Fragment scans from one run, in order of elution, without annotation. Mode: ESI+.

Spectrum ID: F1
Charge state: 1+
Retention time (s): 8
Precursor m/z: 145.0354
84.9599: 100; 102.9704: 26; 120.9810: 13; 121.9662: 14; 122.0193: 28

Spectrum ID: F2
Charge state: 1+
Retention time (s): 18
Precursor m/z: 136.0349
84.9599: 16; 97.0076: 16; 99.0033: 16; 102.9702: 5; 113.0191: 43
122.0193: 100; 126.9556: 7; 136.0349: 32

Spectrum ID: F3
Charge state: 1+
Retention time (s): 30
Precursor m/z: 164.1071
76.9302: 2; 80.9453: 4; 81.9451: 2; 84.9598: 12; 100.0245: 3
113.9631: 2; 116.9517: 3; 116.9662: 12; 117.9662: 2; 119.9753: 7
139.9823: 28; 140.0295: 5; 140.9726: 3; 140.9823: 17; 141.0250: 9
141.9785: 15; 164.1071: 100

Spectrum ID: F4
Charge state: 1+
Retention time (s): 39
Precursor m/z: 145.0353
84.9599: 100; 102.9703: 26; 120.9810: 11; 121.9662: 14; 122.0193: 35

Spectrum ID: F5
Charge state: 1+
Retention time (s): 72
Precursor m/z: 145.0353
84.9599: 100; 102.9703: 26; 120.9809: 13; 121.9663: 10; 122.0193: 35

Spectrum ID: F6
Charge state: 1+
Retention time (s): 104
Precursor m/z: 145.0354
84.9599: 100; 102.9704: 24; 120.9810: 12; 121.9663: 9; 122.0194: 36

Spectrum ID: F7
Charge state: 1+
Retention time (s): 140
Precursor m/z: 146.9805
64.9278: 11; 84.9599: 30; 88.9528: 21; 97.0077: 22; 102.9707: 5
105.9541: 5; 120.0239: 5; 122.0193: 13; 123.0229: 13; 123.9646: 100
124.0150: 89; 142.0257: 11

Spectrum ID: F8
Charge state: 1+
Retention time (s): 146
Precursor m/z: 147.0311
64.9277: 17; 84.9599: 23; 88.9527: 35; 97.0077: 21; 106.9633: 5
122.0192: 13; 123.0228: 9; 123.9645: 100; 124.0151: 90; 130.0084: 4
142.0260: 10

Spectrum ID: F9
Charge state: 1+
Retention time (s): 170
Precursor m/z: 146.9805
64.9277: 15; 84.9598: 19; 88.9526: 16; 97.0078: 13; 105.9538: 8
122.0194: 11; 123.0227: 8; 123.9645: 100; 124.0151: 60; 142.0256: 8

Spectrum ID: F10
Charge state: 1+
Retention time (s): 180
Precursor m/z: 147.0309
64.9276: 14; 84.9599: 19; 88.9526: 17; 97.0079: 15; 105.9542: 6
122.0190: 12; 123.9645: 100; 124.0151: 60; 142.0251: 12

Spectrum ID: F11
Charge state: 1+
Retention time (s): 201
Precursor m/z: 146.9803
64.9276: 15; 84.9599: 23; 88.9525: 13; 97.0076: 7; 105.9538: 13
122.0193: 10; 123.0227: 7; 123.9645: 100; 124.0151: 62; 142.0255: 7

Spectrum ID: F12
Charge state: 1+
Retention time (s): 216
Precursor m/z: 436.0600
367.0383: 67; 368.0385: 5; 385.0492: 100; 386.0504: 8; 395.0333: 11

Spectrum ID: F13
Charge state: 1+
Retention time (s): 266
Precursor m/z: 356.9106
90.9767: 100; 220.9345: 49; 288.9221: 17

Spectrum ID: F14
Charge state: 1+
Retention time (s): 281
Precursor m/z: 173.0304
86.0965: 5; 99.0033: 10; 122.0194: 62; 130.9666: 6; 132.0037: 18
148.9774: 14; 150.0144: 100

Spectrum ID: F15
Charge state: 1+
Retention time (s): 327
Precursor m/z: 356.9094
90.9768: 100; 158.9644: 7; 220.9350: 58; 288.9225: 15

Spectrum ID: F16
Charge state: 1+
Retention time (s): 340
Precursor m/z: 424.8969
90.9767: 100; 220.9350: 75; 288.9217: 28

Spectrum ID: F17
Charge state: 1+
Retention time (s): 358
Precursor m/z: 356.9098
90.9768: 100; 158.9648: 4; 220.9351: 50; 288.9220: 15

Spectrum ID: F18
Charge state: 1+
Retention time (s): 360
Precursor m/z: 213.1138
82.9452: 21; 83.0218: 8; 88.0761: 39; 88.9529: 11; 145.0869: 4
147.9912: 6; 149.9408: 19; 213.1142: 100

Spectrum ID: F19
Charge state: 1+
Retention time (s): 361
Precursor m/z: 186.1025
55.9349: 5; 84.9599: 100; 98.9869: 5; 102.9707: 18; 105.9348: 4
114.9565: 9; 116.9519: 14; 116.9720: 5; 116.9973: 9; 117.9598: 10
117.9801: 20; 118.9680: 17; 119.9753: 38; 120.9810: 11; 123.9456: 8
126.0554: 5; 132.9669: 8; 134.9622: 12; 135.0080: 13; 143.9970: 11
146.9619: 5; 162.0079: 11; 163.0029: 14; 163.9405: 4; 163.9655: 13
181.9516: 8; 186.1021: 54

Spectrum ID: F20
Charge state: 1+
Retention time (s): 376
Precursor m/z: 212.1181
80.0595: 5; 82.9452: 12; 83.0217: 7; 88.0758: 11; 88.9526: 95
106.9634: 10; 124.9736: 7; 129.9792: 8; 147.9901: 39; 195.1238: 7
212.1190: 100

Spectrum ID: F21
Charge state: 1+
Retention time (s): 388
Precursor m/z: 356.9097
90.9767: 100; 158.9644: 5; 220.9350: 52; 288.9218: 19

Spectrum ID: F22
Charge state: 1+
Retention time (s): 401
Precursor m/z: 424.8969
90.9767: 100; 220.9350: 61; 288.9217: 30

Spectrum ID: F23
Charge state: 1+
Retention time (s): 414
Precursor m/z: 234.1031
58.9610: 6; 117.9981: 8; 152.9473: 9; 170.9576: 35; 234.1034: 100

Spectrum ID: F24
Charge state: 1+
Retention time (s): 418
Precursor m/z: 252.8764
80.9482: 11; 184.8892: 100; 185.8887: 7

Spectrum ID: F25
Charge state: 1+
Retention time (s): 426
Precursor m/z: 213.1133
82.9453: 4; 88.0759: 14; 88.9530: 5; 95.1288: 2; 102.0274: 2
149.9406: 5; 213.1143: 100

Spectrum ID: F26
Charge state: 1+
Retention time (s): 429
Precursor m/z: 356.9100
90.9768: 100; 220.9350: 52; 288.9216: 17

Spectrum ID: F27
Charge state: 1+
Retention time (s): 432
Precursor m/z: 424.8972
90.9768: 100; 220.9350: 64; 288.9228: 24

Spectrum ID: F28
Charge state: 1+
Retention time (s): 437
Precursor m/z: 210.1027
80.9481: 35; 84.9600: 33; 86.9557: 8; 102.9705: 7; 103.9762: 6
117.9596: 9; 144.1747: 6; 145.0007: 8; 146.0292: 7; 210.1012: 100

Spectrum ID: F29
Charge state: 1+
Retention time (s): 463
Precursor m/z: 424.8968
75.0676: 5; 90.9767: 100; 106.9721: 6; 215.7747: 6; 220.9344: 70
288.9229: 27; 306.1619: 8

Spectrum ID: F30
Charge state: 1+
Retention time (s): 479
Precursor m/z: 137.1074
109.0757: 6; 137.1073: 100

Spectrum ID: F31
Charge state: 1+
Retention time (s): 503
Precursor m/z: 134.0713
84.0625: 2; 88.0219: 2; 90.0010: 26; 91.0006: 3; 99.0062: 28
100.0059: 3; 101.0106: 3; 105.0701: 2; 105.1368: 2; 108.0112: 3
119.0342: 2; 119.9574: 3; 134.0713: 100

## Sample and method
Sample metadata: blank or medium control
